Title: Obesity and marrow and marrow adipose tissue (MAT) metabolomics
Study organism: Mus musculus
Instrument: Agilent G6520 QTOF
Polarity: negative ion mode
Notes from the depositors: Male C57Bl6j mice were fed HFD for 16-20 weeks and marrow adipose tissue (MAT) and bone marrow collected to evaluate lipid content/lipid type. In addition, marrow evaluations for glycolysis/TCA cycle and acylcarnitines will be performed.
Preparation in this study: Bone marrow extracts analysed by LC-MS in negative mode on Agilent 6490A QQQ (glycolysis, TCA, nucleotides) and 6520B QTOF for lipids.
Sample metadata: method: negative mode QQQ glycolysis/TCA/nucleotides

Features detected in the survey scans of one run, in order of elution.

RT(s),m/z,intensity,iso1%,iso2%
1011,729.361,8.8e2,53,-
1011,519.279,8.3e2,-,-
1012,380.975,8.9e2,-,-
1013,205.073,1.6e3,-,-
1013,605.347,1.0e3,-,-
1013,464.272,9.2e2,-,-
1013,261.129,9.0e2,-,-
1013,420.227,8.2e2,-,-
1014,472.252,1.9e3,-,-
1014,504.291,1.8e3,-,-
1014,161.047,1.8e3,-,-
1014,191.021,1.6e3,-,-
1014,219.090,1.2e3,-,-
1014,474.258,1.1e3,-,-
1014,217.101,9.4e2,-,-
1014,203.090,8.9e2,-,-
1015,288.070,1.3e3,-,-
1015,531.304,1.3e3,-,-
1015,194.910,1.3e3,-,-
1015,332.920,1.3e3,-,-
1015,173.082,1.2e3,-,-
1015,474.249,1.1e3,-,-
1015,421.223,1.0e3,-,-
1015,399.101,1.0e3,-,-
1016,289.110,1.1e3,-,-
1016,459.309,1.0e3,-,-
1016,579.334,9.5e2,41,-
1017,370.872,1.7e3,-,-
1017,344.009,1.5e3,-,-
1017,177.042,1.5e3,-,-
1017,446.242,1.4e3,-,-
1017,233.061,1.3e3,-,-
1017,315.041,1.3e3,-,-
1017,159.846,1.2e3,-,-
1017,191.053,1.1e3,-,-
1017,527.284,9.5e2,-,-
1018,331.104,1.4e3,-,-
1018,253.021,1.4e3,-,-
1018,365.892,1.4e3,-,-
1018,116.027,1.3e3,-,-
1018,189.076,1.3e3,-,-
1018,527.281,1.2e3,-,-
1018,233.103,1.1e3,-,-
1018,637.341,1.1e3,-,-
1018,317.096,1.1e3,-,-
1018,545.297,9.7e2,-,-
1018,360.146,8.6e2,-,-
1018,250.040,8.0e2,-,-
1019,402.999,1.7e3,-,-
1019,276.053,1.5e3,-,-
1019,502.264,1.3e3,-,-
1019,161.843,1.3e3,-,-
1019,203.092,9.7e2,-,-
1019,518.293,8.8e2,-,-
1020,313.910,1.5e3,-,-
1020,531.298,1.4e3,-,-
1020,543.299,9.0e2,-,-
1020,152.994,8.5e2,-,-
1020,729.363,8.4e2,49,-
1021,517.282,1.9e3,-,-
1021,293.893,1.3e3,-,-
1021,235.924,8.8e2,-,-
1022,473.270,1.6e3,-,-
1022,389.120,1.5e3,-,-
1022,221.844,1.2e3,-,-
1022,699.365,1.0e3,-,-
1022,440.874,8.3e2,-,-
1023,294.892,1.2e3,-,-
1023,145.052,1.1e3,-,-
1023,697.351,1.1e3,-,-
1023,348.883,9.3e2,-,-
1024,173.081,1.4e3,-,-
1024,637.346,1.1e3,-,-
1024,516.280,9.0e2,-,-
1024,325.175,8.8e2,-,-
1025,348.877,1.3e3,-,-
1025,491.276,1.2e3,-,-
1025,276.933,1.0e3,-,-
1025,195.996,9.5e2,-,-
1025,147.030,9.0e2,-,-
1025,295.071,9.0e2,-,-
1026,267.038,2.0e3,-,-
1026,594.066,1.7e3,-,-
1026,299.825,1.5e3,-,-
1026,248.047,1.4e3,-,-
1026,253.017,1.4e3,-,-
1026,195.033,1.3e3,-,-
1026,238.982,1.3e3,-,-
1026,209.065,1.1e3,-,-
1026,581.359,1.0e3,-,-
1026,572.309,1.0e3,-,-
1026,195.993,9.8e2,-,-
1027,193.053,8.5e2,-,-
1028,194.997,1.4e3,-,-
1028,502.271,1.1e3,-,-
1028,435.286,1.0e3,-,-
1029,464.272,1.1e3,-,-
1030,313.969,1.3e3,-,-
1031,168.990,1.5e3,-,-
1032,240.003,8.9e2,-,-
